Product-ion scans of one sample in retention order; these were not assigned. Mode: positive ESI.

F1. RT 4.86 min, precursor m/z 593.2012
103.0543/5
131.0491/22
132.0567/6
147.0443/35
148.0481/5
151.0391/28
161.0598/5
163.0751/15
177.0549/31
191.0702/68
192.0775/20
207.0656/10
269.0802/11
301.1064/100
301.1394/6
329.1009/16
397.1280/5
561.1776/22

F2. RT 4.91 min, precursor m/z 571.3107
104.1068/11
105.1106/2
137.0605/3
147.0442/39
184.0723/3
308.0675/4
331.0783/5
332.0842/16
333.0858/16
341.7898/3
345.3727/3
531.1255/3
571.3090/100

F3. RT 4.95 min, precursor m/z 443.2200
95.0853/2
145.0284/3
146.0317/3
147.0447/5
177.0541/21
178.0573/14
265.1554/3
266.1593/2
321.1676/10
323.0919/2
389.2294/2
407.2401/100
408.2454/12
443.2167/26

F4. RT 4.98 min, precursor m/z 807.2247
119.0493/11
147.0440/100
148.0478/4
221.0812/5
349.0712/32
350.0720/4

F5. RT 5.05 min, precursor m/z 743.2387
91.0542/3
107.0491/2
119.0491/11
137.0598/2
147.0439/100
148.0473/5
167.0702/8
181.0493/7
221.0808/8
233.0804/3
315.0855/3
387.1437/4
415.1385/4
462.0940/12

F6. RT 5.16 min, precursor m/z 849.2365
84.0348/4
91.0536/4
147.0443/97
221.0809/100
236.1913/4
243.0628/58
243.7974/4
369.9130/5
619.3734/5

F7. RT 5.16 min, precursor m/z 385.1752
67.0545/4
71.0493/2
81.0700/3
95.0854/3
107.0485/2
109.1008/3
147.0437/10
151.0387/2
167.0691/3
229.1083/7
231.1237/3
292.1991/2
293.2119/2
307.0958/4
335.0911/3
349.1986/87
350.2004/3
385.1744/100

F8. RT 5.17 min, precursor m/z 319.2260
67.0546/4
81.0700/12
93.0699/10
95.0855/14
107.0857/5
109.1012/9
119.0851/4
121.1011/5
123.1168/11
135.1169/11
147.0442/16
149.1322/12
153.0915/5
243.2107/4
261.1465/4
291.0995/4
301.2154/12
319.2238/100

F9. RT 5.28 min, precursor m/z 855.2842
103.0545/10
119.0491/2
131.0491/100
132.0528/5
133.0645/3
147.0440/53
161.0597/9
163.0754/17
175.0366/7
177.0546/2
189.0521/6
205.0473/7
207.0652/22

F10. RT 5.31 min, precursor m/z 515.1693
59.0535/4
107.0492/11
119.0486/11
124.0146/7
147.0441/100
177.0543/24
249.0892/7
258.7320/6
309.1120/8
319.0966/8
322.0821/8
336.1008/9
337.1055/9
369.1324/22
412.2355/6
414.3034/7
474.9043/7

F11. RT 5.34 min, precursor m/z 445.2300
63.0412/4
123.0501/6
128.0636/6
147.0441/63
152.9256/6
169.0261/6
295.1525/23
309.1678/23
331.0827/23
407.2422/9
409.2553/100
410.2585/7
445.2276/43

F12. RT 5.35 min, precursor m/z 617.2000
105.0698/18
119.0493/2
133.0647/35
147.0440/14
161.0597/100
162.0639/4
179.0709/7
184.0499/9
185.0572/4
191.0703/16
193.0858/24
201.0525/5
215.0679/25
261.0734/2
453.1493/7

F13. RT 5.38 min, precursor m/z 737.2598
91.0544/3
119.0492/11
147.0440/100
148.0472/4
167.0701/2
179.0702/8
191.0703/2
205.0851/3
207.0651/12
291.1003/2
321.1111/2
349.1071/3
351.1241/3
381.1331/3
573.2103/4
704.2654/2

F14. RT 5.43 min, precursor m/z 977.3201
105.0697/27
119.0486/9
133.0646/41
147.0439/58
161.0596/100
191.0702/8
193.0854/12
205.0467/35
207.0653/27
284.8000/6
715.9466/7
726.4119/7
783.7839/9

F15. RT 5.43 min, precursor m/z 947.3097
91.0543/4
105.0699/25
119.0491/5
131.0490/4
133.0647/40
147.0440/41
161.0597/100
162.0633/4
175.0366/9
177.0546/5
179.0699/4
189.0523/6
191.0701/13
193.0858/22
205.0474/17
207.0652/28
232.0706/3
429.1519/3

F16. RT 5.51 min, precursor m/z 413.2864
66.9418/5
67.0544/6
73.0779/6
81.0699/7
147.0444/11
157.9245/6
413.2877/100

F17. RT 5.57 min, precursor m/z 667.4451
223.1009/3
241.1110/40
242.1138/3
259.1212/22
335.1896/3
353.2000/100
354.2037/11
371.2104/71
372.2141/8
394.2249/4
667.4426/6

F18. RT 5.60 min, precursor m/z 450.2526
67.0544/2
84.9596/13
93.0702/3
95.0856/5
159.8385/2
207.0163/2
255.7396/2
381.2238/2
391.2151/4
409.2265/39
410.2309/3
421.9671/2
427.2366/100
428.2406/15
445.2472/13

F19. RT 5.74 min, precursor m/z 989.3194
105.0699/23
119.0493/3
133.0647/36
147.0440/30
161.0597/100
162.0634/5
175.0365/13
177.0545/3
179.0702/4
184.0498/4
189.0526/7
191.0704/9
193.0859/20
205.0472/13
207.0653/20
215.0674/8
232.0714/3
380.1239/4

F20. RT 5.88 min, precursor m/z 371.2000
119.0490/3
147.0441/36
181.0497/9
317.2080/5
335.2191/100
336.2218/11
371.1959/81

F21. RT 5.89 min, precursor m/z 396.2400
64.9346/6
175.9901/6
266.9295/6
355.2154/40
358.2008/8
365.1014/8
373.2264/100

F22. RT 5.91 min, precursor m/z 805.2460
56.9355/4
86.1071/4
105.0698/21
133.0646/33
147.0441/67
161.0598/100
191.0699/24
192.0775/6
193.0857/28
215.0673/6
287.0899/6
435.6714/5
641.2009/10
641.6536/6
757.1189/6

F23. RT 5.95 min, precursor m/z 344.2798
71.0856/7
191.0700/7
193.1225/100
194.1268/7
281.1435/10
291.1943/14
299.1537/10
313.1073/46

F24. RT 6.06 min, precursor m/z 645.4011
79.9715/4
262.0613/4
315.1665/6
333.1741/11
351.1835/40
369.1946/100
370.1990/9
392.2129/6

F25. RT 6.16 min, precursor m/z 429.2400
393.2614/100
394.2649/10
429.2395/10

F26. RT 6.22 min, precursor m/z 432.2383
128.9111/2
387.1521/2
393.2608/100
394.2641/68
395.2680/16
432.2385/9

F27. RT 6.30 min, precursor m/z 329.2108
55.9192/5
75.9690/6
81.0698/13
85.8834/6
93.0702/6
107.0855/7
109.1010/5
119.0864/7
159.1161/7
161.0956/9
173.1321/8
195.1151/7
211.1457/6
241.1942/28
251.1790/38
269.1897/100
329.2080/51

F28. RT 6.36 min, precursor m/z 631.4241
317.1783/44
318.1820/4
335.1889/100
336.1925/9
353.1998/18
358.2053/4

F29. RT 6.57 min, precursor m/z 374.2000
56.9653/3
333.1730/43
334.1760/2
351.1844/100
352.1877/11
369.1945/33
370.1986/3
374.2002/6

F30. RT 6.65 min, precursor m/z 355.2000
319.2241/100
320.2274/11
355.2008/14

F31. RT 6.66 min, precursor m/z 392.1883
69.0701/2
71.0858/3
95.0854/5
155.0108/10
236.1612/10
237.0571/3
255.0671/3
321.1508/7
333.1508/2
349.1447/10
351.1611/100
352.1633/11
369.1708/8
392.1913/2

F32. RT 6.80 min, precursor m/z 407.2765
98.0954/3
109.1013/5
124.0390/5
183.8409/3
189.7790/4
382.7470/3
407.2758/100

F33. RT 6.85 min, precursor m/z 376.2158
56.9652/4
213.0797/6
227.0953/2
231.0899/5
239.0953/5
241.1118/3
253.1103/13
269.1063/7
271.1209/4
317.1768/2
323.1888/4
335.1889/85
336.1917/7
353.2000/100
354.2059/11
371.2099/7
376.2158/4

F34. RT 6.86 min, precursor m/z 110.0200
67.0545/10
69.0451/4
72.9374/3
77.9989/12
81.0701/3
86.0064/3
87.0041/100
88.0041/4
90.9476/3
93.0446/2
96.0093/9
97.0094/2

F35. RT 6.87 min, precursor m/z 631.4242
213.0799/21
229.0752/9
231.0904/14
241.0743/2
243.0910/2
317.1777/9
335.1890/100
336.1933/9
353.2000/79
354.2033/10
371.2100/4
376.2165/4

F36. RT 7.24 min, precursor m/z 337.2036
56.9653/9
59.8954/8
213.0796/57
231.0903/19
309.2917/10
319.1933/15
337.2021/100

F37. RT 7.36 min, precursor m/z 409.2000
65.0796/4
86.0449/5
306.8759/5
333.1496/10
335.1661/100
336.1696/8
386.8002/5

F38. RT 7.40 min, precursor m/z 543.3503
131.0625/5
175.7928/5
215.1281/12
283.2617/19
463.8447/6
543.3504/100

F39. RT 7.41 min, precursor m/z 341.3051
55.0547/5
57.0340/29
57.0703/65
67.0546/9
69.0702/9
71.0859/62
81.0700/13
83.0860/11
85.1013/43
95.0855/32
97.1008/12
109.1014/10
209.0501/7
216.7550/8
283.2628/30
292.8170/8
341.3071/100

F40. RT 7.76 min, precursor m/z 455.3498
52.0451/4
63.9224/5
89.0386/5
137.0952/6
173.0855/5
197.0809/9
290.1776/6
293.0931/7
295.1935/13
313.2046/100
331.2155/45
369.2323/10
415.2367/27
455.3503/72

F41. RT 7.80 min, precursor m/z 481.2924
355.2240/32
449.1632/2
481.2917/100

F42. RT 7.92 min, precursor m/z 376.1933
237.0565/3
283.1133/2
331.1342/6
333.1507/21
334.1672/3
335.1665/100
336.1696/11
351.1614/3
353.1764/3
376.1930/3

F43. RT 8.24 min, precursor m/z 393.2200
71.0013/2
179.0083/3
204.0013/3
267.0884/3
307.1342/18
309.1501/38
311.1650/24
327.1614/13
329.1773/100
330.1797/6
347.1882/52
348.1825/3
352.1932/5

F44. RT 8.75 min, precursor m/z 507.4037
57.0704/49
67.0546/55
69.0702/24
71.0858/51
79.0543/20
81.0700/100
83.0857/41
85.1015/38
93.0699/52
95.0856/63
97.0647/15
107.0856/28
109.1014/29
121.1013/18
135.1170/22
149.1326/35
159.1168/20
507.4087/78

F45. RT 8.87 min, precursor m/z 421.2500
97.0107/6
335.1661/15
337.1827/26
339.1979/15
357.2086/100
375.2196/31

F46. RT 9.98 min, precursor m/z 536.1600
73.0469/11
91.0573/26
149.0450/16
167.0553/47
221.0834/4
223.0638/6
225.0423/6
239.0944/11
281.0506/11
283.0294/7
299.0612/100
300.0618/12
344.9760/14
359.0287/8
415.0348/7

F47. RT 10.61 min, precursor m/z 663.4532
57.0703/36
147.1170/5
251.0462/4
327.0776/43
328.0810/3
383.1407/58
384.1442/7
439.2031/72
440.2064/9
495.2656/100
496.2685/14
551.3279/42
552.3316/6
607.3914/15
608.3967/2

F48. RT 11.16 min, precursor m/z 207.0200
115.9640/100
116.9721/4
133.9745/35
156.9906/6
165.1133/4
165.9907/7
184.0019/10

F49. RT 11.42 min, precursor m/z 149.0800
107.0600/6
108.0557/14
108.1473/4
121.0286/4
122.0709/4
149.0821/100

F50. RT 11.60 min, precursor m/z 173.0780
66.9602/4
76.8758/4
80.0195/4
173.0789/100

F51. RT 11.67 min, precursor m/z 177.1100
80.9696/35
89.0596/100
119.0488/46
134.0709/42
135.0667/60
135.0910/92
136.0867/82
137.0943/64
161.0704/45

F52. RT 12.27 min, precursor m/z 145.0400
62.9295/8
78.9972/3
84.9598/18
97.0076/8
99.0442/4
102.9700/3
103.9555/4
104.0086/2
121.9661/45
122.0192/100

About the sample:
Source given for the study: C57BL/6N
MS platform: Q Exactive
Study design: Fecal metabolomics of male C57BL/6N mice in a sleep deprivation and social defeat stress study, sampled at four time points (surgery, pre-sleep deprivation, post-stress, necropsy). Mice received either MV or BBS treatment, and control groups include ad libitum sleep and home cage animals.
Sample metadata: method: C18 reverse phase, positive mode, Q Exactive; extract: methanol-water (1:1); material: rodent bedding; latitude and longitude as deposited: 42.06 N, 87.67 W; time: post stress
Title: ONR Primary - Stool
Keywords: sleep, GNPS, ONR, Stool, Metabolomics
MassIVE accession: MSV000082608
